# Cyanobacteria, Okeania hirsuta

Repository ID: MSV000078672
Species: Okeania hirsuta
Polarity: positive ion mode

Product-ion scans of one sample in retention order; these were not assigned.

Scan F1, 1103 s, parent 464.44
strong (>30%): 426.278 436.305 365.300
medium (5-30%): 398.417 428.513 427.425 380.155 279.290 220.121 408.255
weak (<5%): 260.203 450.133 420.212 189.095 400.454 445.286 188.165

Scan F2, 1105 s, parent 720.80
strong (>30%): 663.564 585.088 684.860 605.141 310.862 460.519 703.494 206.159 455.326 525.530 702.233 561.640 408.328 566.303 463.380
medium (5-30%): 409.127 638.182 584.313 526.333 407.464 661.155 536.385 662.271 607.527 391.169 601.645 628.946 634.480

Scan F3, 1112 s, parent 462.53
strong (>30%): 426.300 424.323 430.411
medium (5-30%): 220.159 425.340 372.050 444.337 394.313 296.077 377.990 278.304 419.297 395.433 217.078 393.400 398.468 250.179 434.428 215.257 435.191 362.997 284.039
weak (<5%): 251.195 353.360 199.044 356.217 431.409 373.415

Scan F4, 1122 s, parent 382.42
strong (>30%): 191.102 364.426 363.399 368.204
medium (5-30%): 365.255 358.350 147.038 152.142 282.181 312.151 221.046 346.308 137.058 175.080 174.073 187.915 353.063 349.138 344.204 320.928 173.120 351.124 178.910 355.372 209.076
weak (<5%): 160.967 366.345

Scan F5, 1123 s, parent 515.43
strong (>30%): 482.169 203.065 259.234
medium (5-30%): 483.152 185.049 380.074 481.439 353.347 408.285 409.203 497.217 407.323
weak (<5%): 260.183 240.205 375.856 202.018 483.804

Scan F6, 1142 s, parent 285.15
strong (>30%): 267.149 87.924
medium (5-30%): 257.154 101.983 217.158 270.319 240.192 229.242

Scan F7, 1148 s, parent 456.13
strong (>30%): 424.361
medium (5-30%): 423.730 183.002 217.985 454.254 438.448 440.344 442.355 396.688 419.232 385.332 428.168 352.748 387.094 186.967 201.126 413.314 441.426 302.241 358.305 165.130 314.224 405.174
weak (<5%): 406.042 228.941 392.331 232.285 264.936

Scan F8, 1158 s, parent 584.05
strong (>30%): 515.430 566.379 565.337
medium (5-30%): 535.218 516.597 540.207 443.360 547.124 491.077 448.259 550.007 431.957 510.229 495.198 551.401 539.515 537.536 555.188 554.348 411.454 439.152 575.369
weak (<5%): 525.265 381.233 504.186 359.349 255.016 245.303

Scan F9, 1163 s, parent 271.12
strong (>30%): 254.264
medium (5-30%): 220.918 87.870 147.095 239.190 171.150 161.200 219.743 226.790 200.137 215.234 226.125 134.961 89.069 253.194 102.074 212.912
weak (<5%): 184.055 96.080 160.147 241.753 169.150

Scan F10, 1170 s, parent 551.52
strong (>30%): 532.424 533.352 523.335
medium (5-30%): 461.342 505.301 493.326 236.199 524.431 534.424 462.417 463.347 506.407 507.406 492.382 464.371
weak (<5%): 478.372 237.202 238.151 451.438 494.444 477.502 450.386 522.241 479.211 508.524

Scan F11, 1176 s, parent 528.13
strong (>30%): 495.168
medium (5-30%): 496.122 494.394 407.128
weak (<5%): 408.238 509.295 399.412

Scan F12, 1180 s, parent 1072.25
strong (>30%): 1053.436 1052.527 954.639 1054.500 683.840 784.621 664.020 993.441 1036.608 606.181 949.561 991.889 943.192 817.305
medium (5-30%): 507.361 1033.780 1034.569 678.490 935.371 929.527 989.524 1027.323 903.106 792.543 437.298 955.270 711.222 798.340
